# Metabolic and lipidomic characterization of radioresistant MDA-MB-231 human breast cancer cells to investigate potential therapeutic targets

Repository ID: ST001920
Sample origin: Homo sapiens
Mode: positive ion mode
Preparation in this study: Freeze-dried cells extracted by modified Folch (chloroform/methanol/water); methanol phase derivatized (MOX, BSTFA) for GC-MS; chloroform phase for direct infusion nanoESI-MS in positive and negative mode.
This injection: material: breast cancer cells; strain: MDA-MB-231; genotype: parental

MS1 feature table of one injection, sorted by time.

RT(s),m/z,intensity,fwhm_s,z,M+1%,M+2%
58,815.9,1.9e4,5,-,-,-
58,769.5,1.8e4,3,-,-,-
58,1088.1,1.8e4,2,-,-,-
58,780.5,1.7e4,4,-,-,-
58,1169.7,1.7e4,3,1,68,-
58,895.7,3.5e4,7,-,-,-
58,1035.6,2.8e4,9,-,-,-
58,1038.9,1.8e4,2,-,-,-
58,824.1,1.7e4,12,-,-,-
58,742.4,1.7e4,3,-,-,-
58,782.8,3.5e4,1,-,-,-
58,798.2,2.5e4,2,-,-,-
58,777.2,1.7e4,4,-,-,-
58,797.6,1.7e4,1,-,-,-
58,670.5,1.9e4,2,-,-,-
58,1087.4,1.8e4,3,-,-,-
58,1007.4,1.6e4,8,-,-,-
58,746.5,3.4e4,4,-,-,-
58,610.8,2.8e4,12,-,-,-
58,1043.6,2.0e4,8,-,-,-
58,721.4,2.1e4,7,-,-,-
58,668.1,1.6e4,3,-,-,-
58,735.6,2.7e4,7,-,-,-
58,594.0,2.2e4,3,-,-,-
58,770.4,1.7e4,3,-,-,-
59,784.7,3.5e4,1,-,-,-
59,1036.8,2.4e4,6,1,86,-
59,687.2,1.8e4,8,1,65,-
59,1072.0,1.8e4,1,-,-,-
59,1040.2,1.8e4,5,-,-,-
59,625.3,1.8e4,6,-,-,-
59,576.6,2.7e4,13,1,56,-
59,734.7,2.6e4,1,-,-,-
59,811.5,2.4e4,5,-,-,-
59,626.7,2.0e4,13,1,54,-
59,744.4,1.8e4,7,-,-,-
59,1040.5,1.6e4,7,-,-,-
59,522.9,2.2e4,7,-,-,-
59,719.6,2.0e4,2,-,-,-
59,783.7,2.0e4,9,-,-,-
59,1034.5,1.9e4,1,-,-,-
59,612.9,1.8e4,9,-,-,-
59,1033.3,1.8e4,5,-,-,-
59,596.1,1.9e4,6,-,-,-
59,831.9,2.3e4,3,-,-,-
59,687.8,1.8e4,5,-,-,-
59,564.2,3.5e4,5,-,-,-
59,600.8,2.0e4,13,-,-,-
59,986.6,1.8e4,3,-,-,-
59,1129.9,1.8e4,4,-,-,-
59,833.7,1.7e4,7,-,-,-
59,746.8,3.0e4,3,1,64,-
59,817.2,2.6e4,7,-,-,-
59,825.6,2.2e4,2,1,61,-
59,577.8,2.2e4,13,-,-,-
59,794.6,2.1e4,9,-,-,-
59,920.5,2.0e4,1,-,-,-
59,842.9,2.0e4,5,-,-,-
59,1056.3,1.9e4,2,1,51,-
59,1087.8,1.9e4,12,-,-,-
59,1157.2,1.8e4,2,-,-,-
59,750.2,1.7e4,3,-,-,-
59,799.8,2.4e4,6,-,-,-
59,684.1,2.2e4,6,-,-,-
59,833.0,2.1e4,8,-,-,-
59,579.8,2.0e4,10,1,55,-
59,808.2,1.9e4,2,-,-,-
59,1085.9,1.8e4,3,-,-,-
60,809.6,2.4e4,4,-,-,-
60,796.6,2.3e4,5,-,-,-
60,812.3,1.9e4,6,1,75,-
60,777.1,1.8e4,5,-,-,-
60,756.5,1.7e4,6,-,-,-
60,599.0,1.7e4,5,-,-,-
60,1009.0,3.6e4,8,-,-,-
60,564.1,2.9e4,6,-,-,-
60,821.5,2.2e4,10,-,-,-
60,833.3,2.1e4,5,-,-,-
60,943.9,2.0e4,8,-,-,-
60,776.5,1.9e4,14,1,56,-
60,598.8,1.9e4,6,-,-,-
60,813.5,1.9e4,3,-,-,-
60,835.1,1.8e4,8,1,81,-
60,592.9,3.0e4,13,-,-,-
60,585.1,3.1e4,10,-,-,-
60,784.2,3.0e4,8,-,-,-
60,1035.3,2.2e4,9,-,-,-
60,748.6,2.1e4,4,-,-,-
60,1008.7,2.1e4,3,-,-,-
60,835.7,1.6e4,11,1,73,-
60,782.7,2.7e4,1,-,-,-
60,812.6,2.0e4,6,-,-,-
60,1168.2,1.7e4,2,-,-,-
60,565.5,1.7e4,2,-,-,-
60,608.8,3.0e4,8,-,-,-
60,595.9,2.4e4,9,-,-,-
60,718.7,2.2e4,2,-,-,-
60,1037.3,2.2e4,6,-,-,-
60,537.3,1.9e4,4,-,-,-
60,704.7,1.7e4,3,-,-,-
60,758.0,3.3e4,3,-,-,-
60,595.1,2.7e4,3,-,-,-
60,532.4,2.5e4,1,-,-,-
60,684.1,2.1e4,2,-,-,-
60,792.4,1.9e4,5,-,-,-
60,778.3,1.8e4,4,-,-,-
60,612.2,1.7e4,7,-,-,-
61,608.8,2.8e4,8,-,-,-
61,814.7,2.2e4,2,-,-,-
61,1169.5,2.1e4,1,-,-,-
61,831.8,1.8e4,1,-,-,-
61,533.3,1.7e4,6,-,-,-
61,780.5,1.7e4,5,-,-,-
61,744.8,1.7e4,2,-,-,-
61,585.6,1.7e4,3,-,-,-
61,762.5,3.5e4,7,-,-,-
61,805.2,2.4e4,1,1,80,-
61,774.8,2.2e4,5,-,-,-
61,944.0,2.1e4,10,-,-,-
61,772.7,1.9e4,6,-,-,-
61,565.1,1.8e4,7,-,-,-
61,1041.6,1.7e4,4,-,-,-
61,641.0,1.6e4,11,-,-,-
61,1106.3,2.9e4,0,-,-,-
61,685.0,2.2e4,3,-,-,-
61,609.2,2.0e4,3,-,-,-
61,607.1,1.9e4,6,-,-,-
61,679.9,1.9e4,3,-,-,-
61,894.6,1.7e4,9,-,-,-
61,685.3,2.0e4,3,-,-,-
61,1037.5,2.0e4,3,-,-,-
61,579.9,2.0e4,2,-,-,-
61,750.5,1.9e4,2,-,-,-
61,600.7,1.8e4,12,-,-,-
61,719.5,1.7e4,6,-,-,-
61,790.4,2.3e4,9,1,57,-
61,703.7,2.0e4,2,-,-,-
61,1056.4,1.8e4,6,1,72,-
61,577.3,1.7e4,3,-,-,-
61,825.1,2.1e4,4,-,-,-
61,580.1,1.9e4,7,-,-,-
61,799.2,1.8e4,7,-,-,-
61,987.4,1.6e4,4,-,-,-
61,818.0,3.4e4,4,-,-,-
61,768.5,2.7e4,6,-,-,-
61,774.5,2.5e4,4,-,-,-
61,1168.3,2.5e4,3,-,-,-
61,840.7,1.7e4,12,-,-,-
61,616.9,1.7e4,5,-,-,-
61,595.7,2.3e4,7,-,-,-
61,614.9,2.0e4,3,-,-,-
61,614.8,1.8e4,11,-,-,-
61,894.0,1.8e4,1,-,-,-
61,575.4,1.7e4,2,-,-,-
61,1056.7,1.7e4,1,-,-,-
61,1059.1,1.6e4,11,-,-,-
62,746.5,3.2e4,4,-,-,-
62,985.1,2.3e4,3,-,-,-
62,744.6,2.0e4,5,-,-,-
62,785.1,3.6e4,3,-,-,-
62,1168.7,2.8e4,4,-,-,-
62,780.7,2.1e4,2,-,-,-
62,522.4,1.9e4,6,-,-,-
62,594.9,3.0e4,1,-,-,-
62,835.2,2.4e4,4,-,-,-
62,508.7,2.3e4,7,-,-,-
62,745.4,2.1e4,4,-,-,-
62,670.9,2.1e4,7,-,-,-
62,688.2,2.0e4,8,-,-,-
62,1040.1,2.1e4,1,-,-,-
62,687.1,2.0e4,3,-,-,-
62,1071.3,1.9e4,3,-,-,-
62,831.4,1.8e4,3,-,-,-
62,1042.3,1.8e4,4,-,-,-
62,840.4,1.7e4,3,-,-,-
62,578.7,3.5e4,13,-,-,-
62,817.2,3.4e4,1,-,-,-
62,594.7,3.1e4,4,-,-,-
62,610.2,2.8e4,15,-,-,-
62,747.4,2.0e4,9,-,-,-
62,686.0,1.7e4,6,-,-,-
62,808.6,2.9e4,8,-,-,-
62,984.3,2.2e4,4,-,-,-
62,1039.4,2.0e4,3,1,63,-
62,1102.3,1.8e4,1,-,-,-
62,687.9,1.7e4,8,-,-,-
62,792.5,1.6e4,8,-,-,-
62,759.4,3.6e4,11,-,-,-
62,536.8,2.0e4,4,-,-,-
62,776.3,2.0e4,9,-,-,-
62,1007.1,1.7e4,1,-,-,-
63,578.4,3.1e4,4,-,-,-
63,617.2,1.7e4,5,-,-,-
63,623.9,1.7e4,1,-,-,-
63,609.9,2.0e4,2,-,-,-
63,985.7,1.9e4,2,-,-,-
63,704.0,1.8e4,2,-,-,-
63,686.3,1.7e4,7,-,-,-
63,625.9,1.7e4,3,-,-,-
63,817.5,2.9e4,9,-,-,-
63,721.4,2.3e4,10,1,53,-
63,772.8,1.8e4,3,-,-,-
63,918.1,1.7e4,1,-,-,-
63,1038.4,1.7e4,5,-,-,-
63,1087.5,1.7e4,1,-,-,-
63,718.5,2.9e4,3,-,-,-
63,817.1,2.9e4,5,-,-,-
63,626.8,2.3e4,8,-,-,-
63,626.6,2.2e4,9,-,-,-
63,1033.5,2.0e4,9,-,-,-
63,792.0,1.9e4,1,1,63,-
63,811.8,2.5e4,2,1,53,-
63,815.0,2.4e4,15,-,-,-
63,537.4,2.3e4,1,-,-,-
63,705.2,2.3e4,2,-,-,-
63,1008.4,2.1e4,4,-,-,-
63,734.7,3.4e4,4,-,-,-
63,808.6,2.9e4,4,-,-,-
63,562.6,2.8e4,1,-,-,-
63,704.5,2.6e4,4,1,40,-
63,833.5,1.8e4,2,-,-,-
63,626.2,1.8e4,7,-,-,-
63,782.5,2.9e4,2,-,-,-
63,1015.2,2.5e4,3,-,-,-
63,815.5,2.4e4,1,-,-,-
63,579.4,2.2e4,3,-,-,-
63,795.7,2.0e4,5,-,-,-
63,537.1,1.8e4,3,-,-,-
63,610.9,3.6e4,6,-,-,-
63,796.2,2.6e4,3,-,-,-
63,768.5,2.4e4,6,1,72,-
63,824.7,2.3e4,17,-,-,-
63,813.6,1.7e4,2,-,-,-
63,789.6,3.0e4,2,-,-,-
63,822.9,2.6e4,6,-,-,-
63,810.4,2.1e4,11,-,-,-
63,805.6,1.7e4,1,-,-,-
64,985.4,3.1e4,6,1,69,-
64,594.5,2.8e4,2,-,-,-
64,822.7,2.0e4,3,-,-,-
64,793.4,1.8e4,7,-,-,-
64,754.5,1.7e4,7,-,-,-
64,1044.0,1.7e4,4,1,80,-
64,1014.3,3.4e4,16,-,-,-
64,706.6,2.4e4,10,1,68,-
64,522.5,2.0e4,3,-,-,-
64,775.2,2.0e4,3,-,-,-
64,842.7,1.9e4,9,-,-,-
64,794.6,1.9e4,8,-,-,-
64,585.4,2.7e4,1,-,-,-
64,734.1,2.3e4,5,-,-,-
64,783.6,2.2e4,6,-,-,-
64,806.6,2.0e4,4,-,-,-
64,561.2,2.0e4,4,-,-,-
64,612.0,1.9e4,3,-,-,-
64,703.1,1.7e4,3,-,-,-
64,772.4,1.7e4,6,-,-,-
64,564.8,1.7e4,2,-,-,-
64,576.0,1.7e4,2,-,-,-
64,733.5,3.5e4,9,-,-,-
64,1035.9,2.6e4,4,-,-,-
64,609.0,2.4e4,4,-,-,-
64,614.6,1.8e4,1,-,-,-
64,687.3,1.8e4,7,-,-,-
64,607.6,1.7e4,8,-,-,-
64,1036.1,2.7e4,4,-,-,-
64,671.1,2.0e4,7,-,-,-
64,1169.4,2.0e4,5,-,-,-
64,1070.2,2.0e4,3,-,-,-
64,944.1,1.8e4,14,-,-,-
64,782.6,3.5e4,5,-,-,-
64,508.6,2.9e4,3,-,-,-
64,744.3,2.5e4,1,-,-,-
64,797.5,1.9e4,14,-,-,-
64,504.6,1.9e4,5,-,-,-
64,812.9,1.7e4,1,-,-,-
64,735.0,2.4e4,1,-,-,-
64,744.5,2.3e4,4,-,-,-
64,735.5,1.9e4,6,-,-,-
64,766.4,1.9e4,8,-,-,-
64,611.7,1.9e4,5,-,-,-
64,836.0,1.9e4,3,-,-,-
64,759.2,3.5e4,8,-,-,-
64,576.8,3.4e4,2,-,-,-
64,719.6,2.1e4,3,-,-,-
64,596.2,1.9e4,7,-,-,-
64,791.3,1.9e4,1,-,-,-
64,607.1,1.7e4,3,-,-,-
64,669.1,1.7e4,1,-,-,-
65,610.3,3.0e4,18,-,-,-
65,985.5,2.7e4,1,-,-,-
65,1033.9,2.3e4,2,-,-,-
65,611.4,2.2e4,8,-,-,-
65,685.4,1.7e4,1,-,-,-
65,835.0,1.7e4,4,-,-,-
65,1043.1,1.7e4,5,-,-,-
65,789.4,3.4e4,2,-,-,-
65,578.3,2.9e4,1,-,-,-
65,1043.4,1.9e4,1,-,-,-
65,730.5,1.8e4,10,-,-,-
65,631.2,1.6e4,3,-,-,-
65,796.7,2.4e4,5,-,-,-
65,508.7,2.3e4,4,-,-,-
65,594.0,2.2e4,5,-,-,-
65,730.6,2.1e4,9,-,-,-
65,676.1,1.8e4,15,-,-,-
65,1027.1,1.7e4,4,-,-,-
65,532.3,3.3e4,3,-,-,-
65,896.2,2.7e4,4,-,-,-
65,562.6,2.6e4,3,-,-,-
65,1037.5,2.6e4,2,-,-,-
65,844.1,2.3e4,2,-,-,-
65,1039.5,2.0e4,3,-,-,-
65,600.1,1.8e4,1,-,-,-
65,599.1,1.7e4,8,-,-,-
65,776.9,2.2e4,1,-,-,-
65,480.6,2.0e4,7,-,-,-
65,832.5,1.9e4,2,-,-,-
65,580.7,1.8e4,6,-,-,-
65,535.1,1.7e4,8,-,-,-
65,1063.3,1.6e4,2,-,-,-
65,746.5,3.5e4,5,-,-,-
65,564.4,3.3e4,2,-,-,-
65,810.5,2.5e4,5,-,-,-
65,522.4,2.0e4,3,-,-,-
65,780.4,1.9e4,4,-,-,-
65,826.0,1.8e4,7,-,-,-
65,704.6,2.4e4,1,-,-,-
65,1039.1,2.0e4,3,-,-,-
65,792.3,2.0e4,11,-,-,-
65,504.5,2.0e4,6,-,-,-
65,586.2,1.6e4,4,-,-,-
66,782.9,2.4e4,2,-,-,-
66,683.9,2.3e4,3,-,-,-
66,1033.3,2.1e4,5,-,-,-
66,1034.7,1.9e4,12,-,-,-
66,816.1,1.9e4,5,-,-,-
66,822.0,1.8e4,6,-,-,-
66,676.4,1.8e4,21,-,-,-
66,776.2,1.8e4,9,-,-,-
66,718.5,2.7e4,8,1,71,-
66,810.5,2.5e4,6,-,-,-
66,610.0,2.4e4,5,-,-,-
66,1035.8,2.4e4,1,1,96,-
66,671.1,2.2e4,3,-,-,-
66,522.6,1.8e4,5,-,-,-
66,836.5,1.8e4,6,-,-,-
66,626.8,1.8e4,11,-,-,-
66,823.8,1.7e4,3,-,-,-
66,805.5,1.6e4,2,-,-,-
66,1035.6,2.9e4,7,1,78,-
66,796.8,2.2e4,25,-,-,-
66,1027.5,2.2e4,1,-,-,-
66,1019.6,2.1e4,1,-,-,-
66,775.0,2.0e4,2,-,-,-
66,1055.9,1.8e4,3,-,-,-
66,1170.3,1.6e4,6,-,-,-
66,762.2,3.0e4,6,-,-,-
66,1034.1,1.8e4,7,-,-,-
66,806.7,1.8e4,6,-,-,-
66,812.1,1.8e4,1,-,-,-
66,577.9,2.7e4,3,-,-,-
66,795.5,2.0e4,9,-,-,-
66,598.4,1.8e4,21,-,-,-
66,826.9,1.8e4,1,1,82,-
66,1038.3,1.8e4,8,-,-,-
66,584.0,1.7e4,1,-,-,-
66,824.8,1.6e4,3,-,-,-
66,814.6,2.5e4,3,-,-,-
66,563.8,2.4e4,1,-,-,-
66,706.5,2.3e4,7,-,-,-
66,832.5,1.9e4,2,-,-,-
66,766.4,1.9e4,7,-,-,-
66,816.6,2.4e4,4,-,-,-
66,809.5,2.0e4,2,-,-,-
66,793.8,1.7e4,3,-,-,-
66,680.1,1.7e4,6,-,-,-
66,586.2,1.7e4,6,-,-,-
66,585.2,2.5e4,6,-,-,-
66,812.5,2.0e4,4,-,-,-
66,834.1,2.0e4,9,1,82,-
66,748.5,1.9e4,7,-,-,-
66,686.7,1.9e4,4,-,-,-
66,775.4,1.8e4,2,-,-,-
66,627.7,1.7e4,1,-,-,-
66,773.7,1.7e4,4,-,-,-
67,594.9,3.6e4,3,-,-,-
67,768.5,2.3e4,5,-,-,-
67,823.2,2.0e4,14,-,-,-
67,814.1,1.9e4,4,-,-,-
67,625.5,1.9e4,5,-,-,-
67,615.1,1.8e4,8,-,-,-
67,1040.0,1.8e4,5,-,-,-
67,1072.5,1.7e4,11,-,-,-
67,797.9,1.7e4,3,-,-,-
67,718.9,1.7e4,2,-,-,-
67,595.2,3.2e4,3,-,-,-
67,895.0,2.7e4,3,-,-,-
67,986.3,2.5e4,5,1,59,-
67,592.6,2.2e4,10,-,-,-
